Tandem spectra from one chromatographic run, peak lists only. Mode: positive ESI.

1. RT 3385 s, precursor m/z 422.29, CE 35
- very strong (50-100%): 369.31 387.23
- strong (20-50%): 404.07
- medium (5-20%): 381.04 385.76 403.44 405.04
- weak (0-5%): 308.19 325.87 327.80 328.88 330.31 334.02 335.46 337.19 349.97 351.19 360.75 362.03 363.02 364.12 375.09 376.07 376.88 377.96 378.99 380.42 383.97 392.49 393.35 394.12 402.18 406.16 413.74 421.96

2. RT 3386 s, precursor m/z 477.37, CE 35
- very strong (50-100%): 458.98
- strong (20-50%): 460.17
- medium (5-20%): 382.89 383.98 417.33 419.02 420.98 431.08 432.52 435.55 436.74 438.84 440.42 441.23 449.28 457.07 461.05
- weak (0-5%): 233.06 267.01 347.07 349.28 357.13 363.00 381.09 389.21 403.11 415.11 416.22 418.15 433.16 434.18 448.12 450.13 455.09 475.29 477.17

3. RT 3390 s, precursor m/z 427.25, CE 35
- very strong (50-100%): 409.11
- strong (20-50%): 408.30
- medium (5-20%): 312.66 313.40 332.95 363.11 368.04 381.02 382.88 383.93 385.94 391.02 399.07 406.99 409.99 426.98
- weak (0-5%): 280.23 286.13 299.11 315.61 316.85 326.25 334.13 340.00 364.91 367.38 368.99 370.03 371.17 372.04 372.88 384.93 394.86 396.92 400.80 425.03

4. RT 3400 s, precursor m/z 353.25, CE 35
- very strong (50-100%): 335.16
- strong (20-50%): 271.22 317.24
- medium (5-20%): 243.14 252.36 253.24 281.12 285.16 297.20 307.18 309.05
- weak (0-5%): 159.03 197.21 199.14 209.17 211.21 225.12 227.14 233.14 235.23 239.14 245.09 249.20 257.19 259.22 261.32 267.17 282.86 291.21 293.26 299.36 311.09 311.96 325.28 333.11 336.09

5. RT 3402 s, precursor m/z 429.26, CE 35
- very strong (50-100%): 341.07 410.46 411.15
- strong (20-50%): 334.95 408.95 412.05
- medium (5-20%): 358.00 370.14 373.18 374.90 383.03 385.07 386.06 388.01 391.08 393.08 401.17 428.95
- weak (0-5%): 277.01 297.29 299.20 301.17 314.43 321.29 331.37 333.10 342.09 357.07 358.89 367.35 369.04 371.11 372.09 386.90 392.21 402.12

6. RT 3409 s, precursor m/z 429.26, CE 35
- very strong (50-100%): 410.31 411.17
- strong (20-50%): 341.14
- medium (5-20%): 334.96 340.48 354.83 357.23 358.34 374.67 385.22 392.21 393.13 401.26 408.91 412.09
- weak (0-5%): 282.26 314.98 316.14 335.85 342.97 347.03 359.27 369.18 371.10 372.22 373.21 381.16 382.29 383.40 385.92 386.72 387.96 389.23 391.08 399.19 427.26

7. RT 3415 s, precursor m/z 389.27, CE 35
- very strong (50-100%): 353.16 371.08
- strong (20-50%): 335.19
- medium (5-20%): 271.18 317.15 347.79
- weak (0-5%): 233.02 245.25 253.10 285.10 289.22 293.14 295.05 296.14 303.04 304.09 305.17 311.30 330.95 333.08 343.23 345.11 346.04 348.89 361.12 368.93 372.08

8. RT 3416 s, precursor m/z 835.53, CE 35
- very strong (50-100%): 429.32 817.21
- strong (20-50%): 721.02 799.07
- medium (5-20%): 699.00 741.20 762.85 775.97 779.11 788.90 790.02 791.15 796.97 800.06 815.13 816.23
- weak (0-5%): 427.28 620.93 700.01 707.97 709.28 721.93 726.21 739.17 742.08 759.57 763.78 771.05 772.84 774.98 776.80 787.25 797.89 807.23 807.96 835.62

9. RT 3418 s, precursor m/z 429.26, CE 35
- very strong (50-100%): 341.08 411.03
- strong (20-50%): 410.22
- medium (5-20%): 335.00 357.31 358.25 385.08 387.77 392.50 393.20 408.47 409.11 412.09 428.98
- weak (0-5%): 240.76 303.07 314.89 316.73 332.92 336.03 339.18 353.17 356.03 359.00 367.20 369.19 371.08 374.78 382.90 386.44 391.23 394.16 399.11 399.96 401.11 402.05

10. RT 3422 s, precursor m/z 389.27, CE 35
- very strong (50-100%): 353.22 371.10
- medium (5-20%): 271.11 317.25 335.32 344.85 347.93 369.11 372.12
- weak (0-5%): 243.01 245.07 253.16 259.41 269.30 291.03 295.11 296.11 303.06 311.03 325.08 328.97 329.87 331.10 343.22 345.88 346.72 354.11 361.12 362.06 365.71 389.21

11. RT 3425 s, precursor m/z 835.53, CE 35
- very strong (50-100%): 429.35 816.96
- strong (20-50%): 720.98 799.26 815.06 817.87
- medium (5-20%): 698.99 702.67 738.98 747.14 750.28 774.79 775.81 777.11 788.90 790.17 791.23 796.95 797.94 798.62 815.93
- weak (0-5%): 591.39 699.93 708.29 709.11 722.01 734.93 740.94 764.96 771.12 772.85 780.76 787.39 791.99 800.11 809.30

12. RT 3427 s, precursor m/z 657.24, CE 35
- very strong (50-100%): 366.14 639.13
- strong (20-50%): 204.07 274.12 620.96 637.15 638.41
- medium (5-20%): 291.99 445.36 520.33 521.05 525.12 531.13 542.57 543.22 563.02 571.35 574.95 583.33 592.95 594.05 594.99 597.25 598.05 610.03 611.00 612.46 613.27 615.70 618.97 628.48 636.10 640.11 657.34
- weak (0-5%): 529.29 557.80

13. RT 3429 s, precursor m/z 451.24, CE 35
- very strong (50-100%): 433.16
- medium (5-20%): 357.10 395.21 406.98 414.96 423.31 431.05 432.43 434.20
- weak (0-5%): 299.11 309.32 315.17 323.12 325.07 338.14 345.34 349.10 358.10 377.07 377.96 379.05 389.06 390.04 391.48 393.19 405.09 405.74 407.92 409.04 409.96 412.89 415.77 418.92 422.48 424.53 451.10

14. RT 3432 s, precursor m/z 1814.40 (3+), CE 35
- very strong (50-100%): 1393.68 1781.43
- strong (20-50%): 1260.33 1497.34 1628.60 1728.71
- medium (5-20%): 744.57

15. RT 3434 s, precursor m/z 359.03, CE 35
- very strong (50-100%): 341.03
- strong (20-50%): 340.26
- medium (5-20%): 269.05 270.00 298.86 313.26 315.11 317.17 317.96 323.02 327.12 331.03 338.80 342.02 358.95
- weak (0-5%): 233.07 239.34 244.98 264.97 268.06 283.23 284.16 284.90 287.17 294.75 296.07 299.95 300.97 303.15 305.07 312.41 314.22 316.05 330.14 343.07 349.18

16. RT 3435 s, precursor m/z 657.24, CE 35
- very strong (50-100%): 366.11 639.03
- strong (20-50%): 543.17 621.06 637.93
- medium (5-20%): 203.99 274.11 292.05 521.03 542.37 562.89 585.15 594.08 597.16 610.98 612.99 614.20 618.96 620.26 629.16 636.74 639.94 657.17
- weak (0-5%): 394.29 443.42 498.19 525.11 541.10 560.03 561.12 566.08 582.71 586.22 593.07 598.22 612.00

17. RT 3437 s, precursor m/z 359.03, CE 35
- very strong (50-100%): 341.02
- strong (20-50%): 340.22
- medium (5-20%): 264.89 314.99 317.41 318.07 323.09 326.99 331.03 338.73 342.07 358.99
- weak (0-5%): 242.90 244.03 244.95 256.87 269.13 270.08 282.74 285.13 287.25 298.94 299.94 301.33 302.50 303.29 304.95 311.23 312.38 313.19 314.21 321.94 328.82 329.83 335.30 342.93

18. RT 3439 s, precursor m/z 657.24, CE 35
- very strong (50-100%): 639.14
- strong (20-50%): 366.04 621.07
- medium (5-20%): 203.92 274.11 291.99 521.00 542.56 543.22 563.15 572.59 582.94 598.01 599.03 612.49 613.30 619.13 637.20 638.20
- weak (0-5%): 528.81 530.85 556.68 559.49 564.20 565.22 567.22 571.94 584.70 593.04 593.87 596.45 597.35 601.17 611.37 628.85 636.54

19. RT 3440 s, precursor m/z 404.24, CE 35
- very strong (50-100%): 386.16
- strong (20-50%): 385.32
- medium (5-20%): 342.24 346.97 359.34 360.32 361.08 362.48 363.15 368.32 373.58 384.17 387.05 387.87 388.94 403.98
- weak (0-5%): 266.29 276.13 277.33 290.88 304.20 310.11 317.19 318.36 330.18 332.51 341.24 343.44 345.27 348.01 357.30 358.08 367.07 375.06 376.20 377.43

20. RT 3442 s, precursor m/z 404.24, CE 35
- very strong (50-100%): 386.21
- strong (20-50%): 385.34
- medium (5-20%): 311.00 317.10 318.29 342.27 348.19 360.21 361.10 362.98 368.10 376.02 377.34 383.91 387.21 388.11 389.03
- weak (0-5%): 192.96 243.18 276.13 289.02 310.11 329.19 330.61 340.21 341.23 345.24 347.13 357.28 358.32 359.30 362.04 365.31 367.26 369.03 374.47

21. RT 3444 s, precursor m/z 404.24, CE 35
- very strong (50-100%): 386.14
- strong (20-50%): 363.09 385.36 387.06 388.05
- medium (5-20%): 342.19 345.20 348.24 360.21 361.13 362.37 367.24 367.97 376.03 384.20 389.02
- weak (0-5%): 193.08 216.73 275.11 304.10 305.77 311.07 317.30 318.16 320.12 324.05 332.38 344.27 347.22 349.39 357.48 358.20 359.15 368.99 374.99 383.29

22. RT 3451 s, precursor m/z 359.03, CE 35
- very strong (50-100%): 341.05
- strong (20-50%): 340.32
- medium (5-20%): 285.14 301.10 314.41 315.19 316.28 317.10 317.90 322.84 327.05 330.19 331.11 338.00 339.08 342.03 358.83
- weak (0-5%): 213.16 227.50 243.18 245.18 251.07 265.10 269.10 270.03 271.02 280.27 283.22 284.16 288.19 296.95 299.16 302.25 303.17 312.17 313.02

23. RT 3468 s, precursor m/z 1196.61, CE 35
- very strong (50-100%): 710.48 1178.41 1179.68
- medium (5-20%): 433.83 543.01 675.67 692.51 784.23 959.30 986.86 988.57 1004.67 1005.36 1046.12 1049.71 1071.56 1074.06 1084.61 1087.74 1094.76 1121.75 1124.23 1131.50 1134.81 1148.60 1150.04 1150.76 1153.68 1160.21 1161.32 1168.51 1170.10 1172.29 1174.33 1175.84 1176.82

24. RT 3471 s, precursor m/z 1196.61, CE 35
- very strong (50-100%): 710.44 1178.77
- strong (20-50%): 1177.91 1179.70
- medium (5-20%): 565.39 580.42 872.41 875.40 977.89 1098.26 1121.62 1131.72 1151.65 1160.01 1161.38 1175.69
- weak (0-5%): 545.18 546.71 597.53 643.32 807.38 814.51 922.44 1032.52 1076.88 1081.60 1110.83 1114.88 1134.69 1137.08 1148.91 1150.01 1152.48 1162.35 1166.62 1176.68

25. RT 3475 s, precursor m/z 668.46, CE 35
- very strong (50-100%): 485.36 650.32
- strong (20-50%): 368.28 467.34
- medium (5-20%): 229.25 350.30 351.29 396.20 414.37 493.31
- weak (0-5%): 228.51 239.06 257.18 310.21 369.36 386.20 413.73 452.46 465.34 511.14 523.98 554.15 584.24 606.23 608.52 613.37 622.23 623.20 624.11 625.16 629.93 631.93 632.71 648.06 651.24 652.18

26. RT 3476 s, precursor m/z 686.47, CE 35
- very strong (50-100%): 668.45
- medium (5-20%): 642.32 650.14 667.68
- weak (0-5%): 483.33 503.29 511.17 524.15 542.18 554.15 557.86 558.65 572.26 574.17 599.57 613.94 615.01 624.31 625.36 626.29 627.16 628.03 629.84 640.12 641.67 643.22 647.94 649.02 651.06 656.35 658.13 664.54 666.14 669.42

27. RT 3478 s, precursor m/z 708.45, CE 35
- very strong (50-100%): 420.37 646.50 690.46
- medium (5-20%): 408.28 551.36 648.57 664.37 671.86 689.81 691.48
- weak (0-5%): 377.11 402.48 425.54 448.14 480.29 505.31 533.52 572.10 581.12 600.09 619.19 623.93 628.58 630.29 635.13 644.13 647.48 654.23 662.10 663.40 665.26 669.55 672.66 680.11 687.90 698.63

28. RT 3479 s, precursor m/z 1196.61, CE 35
- very strong (50-100%): 710.65 1178.53 1179.48
- medium (5-20%): 596.96 692.37 693.53 710.05 825.65 875.33 922.60 1121.52 1131.92 1138.77 1148.71 1152.07 1160.23 1161.04 1166.71 1177.68
- weak (0-5%): 632.34 675.37 720.32 750.59 807.54 830.09 844.16 857.50 939.57 987.40 1000.57 1110.78 1131.16 1132.61 1153.06 1158.02 1162.64

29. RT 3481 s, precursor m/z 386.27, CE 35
- very strong (50-100%): 368.23
- strong (20-50%): 367.23 369.26
- medium (5-20%): 211.26 229.18 311.18 325.31 339.30 340.31 341.19 342.16 345.05 349.25 350.48 351.37 358.24
- weak (0-5%): 215.24 255.04 257.40 272.43 273.30 282.27 288.12 299.08 303.27 312.22 322.10 323.25 324.26 326.24 329.15 331.22 343.15 357.26 359.15 386.16

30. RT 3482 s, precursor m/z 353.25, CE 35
- very strong (50-100%): 335.12
- strong (20-50%): 271.20 317.26
- medium (5-20%): 239.22 243.15 253.20 293.10 297.20 307.26
- weak (0-5%): 157.22 197.05 199.16 209.11 211.01 223.25 225.18 227.20 235.11 237.15 241.12 245.22 251.23 252.31 257.29 259.08 265.18 279.31 285.34 291.25 299.10 306.65 309.14 310.45 311.34 325.21 336.04

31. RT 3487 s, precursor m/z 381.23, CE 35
- very strong (50-100%): 364.26
- strong (20-50%): 308.21 363.25
- medium (5-20%): 188.11 277.33 307.42 319.15 326.11 336.09 337.19 338.14 339.05 340.86 345.96 354.19 355.19 365.25
- weak (0-5%): 194.22 195.07 209.15 210.30 239.12 270.09 276.70 279.17 280.24 281.16 310.19 311.10 320.36 322.37 323.23 324.73 335.16 347.29 353.21

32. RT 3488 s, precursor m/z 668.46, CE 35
- very strong (50-100%): 650.49
- strong (20-50%): 467.27 485.23
- medium (5-20%): 351.19 368.37 396.37 414.31 465.45 493.32 624.03 625.15 632.34 633.42 640.36 648.16 649.60 651.63
- weak (0-5%): 229.09 256.99 311.16 350.15 395.64 509.33 540.22 568.30 596.43 605.75 608.16 610.23 614.57 618.95 621.94 622.56 631.42 637.94 652.87

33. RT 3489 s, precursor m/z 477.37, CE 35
- very strong (50-100%): 458.72 459.40
- strong (20-50%): 431.17 433.28 441.11 449.19 460.33
- medium (5-20%): 223.24 243.03 279.02 305.16 317.23 349.05 363.33 375.31 389.32 390.60 391.72 405.37 413.22 415.26 417.01 432.31 434.31 435.34 442.01 445.12 450.06 457.00 462.32
- weak (0-5%): 250.13 329.35 347.40 359.18 385.30 397.39

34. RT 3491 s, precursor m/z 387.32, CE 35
- very strong (50-100%): 369.30
- strong (20-50%): 368.67
- medium (5-20%): 351.24 370.25
- weak (0-5%): 115.10 157.15 227.09 284.30 312.53 330.38 333.37 340.89 342.04 343.10 344.19 345.18 359.22 360.28 367.26 386.99

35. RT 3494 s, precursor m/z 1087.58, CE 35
- very strong (50-100%): 728.53
- strong (20-50%): 727.39 1069.03 1069.68
- medium (5-20%): 481.47 711.53 840.47 843.47 1042.46 1043.42 1051.08 1051.72 1066.72 1067.94
- weak (0-5%): 368.26 431.34 452.94 471.43 560.49 642.78 706.44 768.37 839.82 851.83 941.34 959.46 981.69 987.30 996.35 1040.75 1041.46 1049.94 1058.82 1059.85 1063.45 1070.63

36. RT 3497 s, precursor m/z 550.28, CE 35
- very strong (50-100%): 531.47 532.43
- strong (20-50%): 533.21
- medium (5-20%): 345.27 360.75 392.51 421.67 436.47 442.99 476.28 477.49 478.45 486.43 487.46 495.10 503.32 504.24 505.43 506.26 507.22 513.35 514.39 515.26 519.91 522.16 523.11 534.32
- weak (0-5%): 272.21 323.54 331.40 396.33 408.14 441.48 452.25 496.34 517.30

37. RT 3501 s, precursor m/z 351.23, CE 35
- very strong (50-100%): 333.16
- strong (20-50%): 315.29
- medium (5-20%): 223.13 250.18 251.14 253.00 277.08 281.14 293.09 295.23 305.14 309.18 323.15
- weak (0-5%): 195.23 209.16 225.18 235.21 237.20 239.13 241.27 249.22 259.20 263.19 265.24 273.18 275.27 279.16 287.10 289.16 290.70 291.31 307.20 308.24 330.92 334.04 336.21

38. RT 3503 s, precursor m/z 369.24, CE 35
- very strong (50-100%): 351.23
- strong (20-50%): 333.18 350.53
- medium (5-20%): 281.14 315.29 323.28 325.25 341.19
- weak (0-5%): 209.18 213.12 226.82 228.45 233.04 237.12 241.18 247.07 251.22 253.03 259.16 263.13 295.24 297.21 299.01 301.22 305.20 309.14 311.22 313.14 324.41 326.38 327.26 328.11 340.42 342.17 349.08 352.37

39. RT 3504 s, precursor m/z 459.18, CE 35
- very strong (50-100%): 441.22
- strong (20-50%): 440.36
- medium (5-20%): 403.15 413.26 415.35 422.55 423.34 430.64 431.30 439.27 442.41
- weak (0-5%): 249.06 276.36 299.21 331.10 337.33 342.47 355.12 383.56 384.54 385.39 386.41 389.27 396.88 399.12 400.34 402.06 405.30 411.32 412.44 416.21 417.26 427.21 432.24 445.42 459.21

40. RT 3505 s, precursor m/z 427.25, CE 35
- very strong (50-100%): 373.19
- strong (20-50%): 355.32 390.59
- medium (5-20%): 372.49
- weak (0-5%): 407.22 408.37 409.20

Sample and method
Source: Homo sapiens
Instrument: Thermo LTQ XL
Preparation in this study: Sweat pooled, frozen, lyophilized; SDS-PAGE in 2 gels (175 ug peptides or 2 ug protein), slices excised, in-gel digested, reversed-phase nanoLC-MS/MS (Easy-Spray PepMap) on LTQ XL.
Sample: method: gel loaded with 175ug_Peptide; fraction: gel slice 4; treatment: exercise on treadmill; material: sweat
Data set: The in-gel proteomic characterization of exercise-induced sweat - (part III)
